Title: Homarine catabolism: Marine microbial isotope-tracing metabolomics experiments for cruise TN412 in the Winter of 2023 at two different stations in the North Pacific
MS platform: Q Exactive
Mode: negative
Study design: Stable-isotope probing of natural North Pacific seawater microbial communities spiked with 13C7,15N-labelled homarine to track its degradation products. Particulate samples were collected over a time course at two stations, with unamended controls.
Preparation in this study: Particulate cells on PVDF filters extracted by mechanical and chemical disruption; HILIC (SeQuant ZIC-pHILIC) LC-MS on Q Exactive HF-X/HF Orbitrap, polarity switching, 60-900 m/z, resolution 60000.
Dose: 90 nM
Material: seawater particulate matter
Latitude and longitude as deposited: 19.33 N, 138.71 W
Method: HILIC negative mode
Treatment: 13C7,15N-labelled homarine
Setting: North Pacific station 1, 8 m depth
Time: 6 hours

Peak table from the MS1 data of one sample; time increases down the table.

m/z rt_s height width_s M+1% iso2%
248.927 1458 2.0e5 13 - -
149.035 1458 1.8e5 35 - -
127.014 1458 1.7e5 12 - -
115.014 1458 1.6e5 33 - -
73.028 1459 3.3e5 107 - -
390.372 1459 3.2e5 10 - -
93.033 1459 2.3e5 48 - -
304.902 1459 1.9e5 10 - -
115.039 1459 1.7e5 45 - -
129.091 1459 1.4e5 59 - -
61.017 1460 2.8e5 5 - -
337.889 1460 2.6e5 15 - -
376.881 1460 2.2e5 8 - -
516.333 1460 3.0e5 25 - -
116.024 1460 2.6e5 35 - -
226.054 1460 2.6e5 19 - -
176.046 1460 2.1e5 32 - -
182.056 1460 1.8e5 25 - -
210.059 1460 1.6e5 24 - -
115.050 1460 1.5e5 14 - -
128.034 1460 1.5e5 33 - -
124.014 1460 1.4e5 9 - -
727.760 1461 3.9e5 6 - -
98.035 1461 3.1e5 44 - -
61.017 1461 2.9e5 6 - -
185.971 1461 2.2e5 9 - -
364.874 1461 2.1e5 11 - -
100.039 1462 2.4e5 36 - -
496.836 1463 2.8e5 24 - -
121.029 1463 2.8e5 44 - -
143.107 1463 2.2e5 9 - -
124.010 1463 1.6e5 9 - -
549.319 1464 3.4e5 41 - -
168.961 1464 2.1e5 20 - -
214.081 1464 1.5e5 12 - -
674.777 1465 3.3e5 12 - -
419.867 1465 2.2e5 10 - -
111.055 1466 4.5e5 39 - -
708.270 1466 3.0e5 7 - -
344.877 1466 2.7e5 16 - -
179.057 1466 2.5e5 34 - -
191.057 1466 2.5e5 18 - -
292.912 1467 2.9e5 11 - -
84.027 1467 1.7e5 33 - -
313.918 1469 4.1e5 30 - -
193.072 1469 2.4e5 12 - -
515.850 1469 2.3e5 5 - -
304.403 1470 2.8e5 8 - -
644.299 1470 2.3e5 16 - -
72.008 1470 3.9e5 69 - -
739.429 1470 3.4e5 7 - -
129.030 1470 3.3e5 41 - -
463.350 1470 2.9e5 17 - -
230.947 1470 2.3e5 4 - -
507.334 1470 2.3e5 6 - -
800.770 1471 2.6e5 5 - -
315.902 1472 3.3e5 12 - -
349.390 1472 3.0e5 26 - -
102.989 1472 2.7e5 27 - -
702.792 1473 4.4e5 5 - -
496.337 1473 4.2e5 18 - -
315.402 1473 4.0e5 35 - -
708.770 1473 2.5e5 14 - -
124.971 1473 2.4e5 23 - -
146.979 1473 2.3e5 25 - -
101.060 1474 2.3e5 40 - -
226.924 1474 1.8e5 18 - -
727.782 1475 4.6e5 9 - -
694.807 1475 4.3e5 19 - -
758.783 1476 4.8e5 18 - -
689.450 1476 4.8e5 26 - -
473.860 1476 4.6e5 13 - -
864.718 1476 4.4e5 22 - -
736.798 1476 3.5e5 25 - -
101.034 1476 3.4e5 10 - -
808.754 1476 2.9e5 11 - -
314.917 1476 2.7e5 6 - -
168.972 1476 2.5e5 20 - -
803.070 1477 4.7e5 20 - -
175.062 1477 4.4e5 107 - -
897.705 1477 4.4e5 21 - -
343.896 1477 3.2e5 24 - -
146.035 1477 2.7e5 8 - -
179.057 1477 2.3e5 4 - -
135.030 1477 2.3e5 20 - -
177.946 1477 2.3e5 21 - -
138.030 1478 4.5e5 20 - -
855.725 1478 4.3e5 26 - -
67.029 1478 4.3e5 20 - -
145.978 1478 4.1e5 26 - -
816.081 1478 3.4e5 16 - -
94.003 1478 3.2e5 17 - -
730.786 1478 2.9e5 4 - -
185.971 1478 2.4e5 11 - -
124.057 1478 1.8e5 22 - -
710.116 1479 4.2e5 23 - -
462.868 1479 4.2e5 24 - -
697.108 1479 4.1e5 12 - -
574.820 1479 2.1e5 7 - -
277.925 1479 4.7e5 23 - -
838.391 1479 3.6e5 13 - -
213.073 1479 2.7e5 27 - -
245.958 1479 2.5e5 14 - -
124.012 1479 1.7e5 9 - -
833.741 1480 3.7e5 20 - -
760.092 1480 3.3e5 20 - -
61.017 1480 2.8e5 16 - -
810.071 1480 2.5e5 9 - -
191.057 1480 2.1e5 8 - -
85.039 1480 2.1e5 7 - -
719.430 1481 4.4e5 22 - -
811.762 1481 4.1e5 12 - -
790.073 1481 3.7e5 23 - -
878.208 1481 3.5e5 20 - -
761.252 1481 3.3e5 12 - -
139.993 1481 2.4e5 13 - -
788.087 1482 4.3e5 11 - -
739.428 1482 3.8e5 7 206 -
516.831 1482 2.9e5 40 - -
71.012 1482 2.2e5 10 - -
91.021 1482 2.2e5 5 - -
402.372 1483 3.3e5 28 - -
845.726 1484 4.7e5 18 - -
822.752 1484 4.7e5 13 - -
825.059 1484 4.6e5 10 - -
682.124 1484 4.6e5 18 - -
727.781 1484 3.8e5 6 - -
171.960 1484 3.5e5 33 - -
773.434 1484 2.6e5 8 - -
463.850 1484 2.5e5 10 - -
76.003 1485 2.9e5 13 - -
226.923 1485 2.4e5 11 - -
81.990 1485 2.1e5 5 - -
71.982 1486 4.1e5 11 - -
87.044 1486 3.3e5 60 - -
602.803 1486 3.2e5 34 - -
110.024 1486 3.0e5 17 - -
87.008 1486 2.6e5 20 - -
261.918 1486 2.5e5 6 - -
102.018 1486 1.9e5 14 - -
155.964 1486 1.8e5 12 - -
789.779 1487 4.3e5 13 - -
515.851 1487 2.9e5 7 - -
127.050 1488 3.4e5 15 - -
817.397 1488 3.2e5 6 - -
135.019 1488 2.0e5 15 - -
516.333 1488 3.1e5 7 - -
549.818 1488 2.6e5 8 - -
574.818 1488 2.5e5 5 - -
747.789 1488 2.2e5 9 - -
381.879 1488 2.0e5 8 - -
84.027 1488 1.9e5 10 - -
621.794 1489 4.0e5 11 - -
123.055 1489 2.9e5 17 - -
496.337 1489 2.8e5 10 88 -
397.859 1489 2.1e5 6 - -
674.775 1490 2.4e5 8 - -
443.354 1490 2.3e5 11 - -
91.021 1490 1.9e5 11 - -
284.408 1490 1.7e5 6 - -
124.012 1490 1.6e5 8 - -
292.912 1490 1.4e5 5 - -
141.000 1490 1.3e5 8 - -
569.813 1491 1.9e5 6 - -
131.035 1492 2.3e5 18 - -
112.039 1492 2.2e5 13 - -
97.003 1492 2.0e5 13 - -
100.039 1492 2.0e5 11 - -
116.024 1492 1.9e5 8 - -
410.867 1493 3.5e5 22 - -
463.350 1493 2.6e5 14 - -
215.074 1493 1.8e5 15 - -
129.030 1493 1.8e5 15 - -
87.019 1493 1.5e5 7 - -
239.929 1494 1.4e5 4 - -
128.034 1495 1.2e5 7 - -
138.019 1496 7.3e4 5 - -
182.955 1497 2.3e5 10 - -
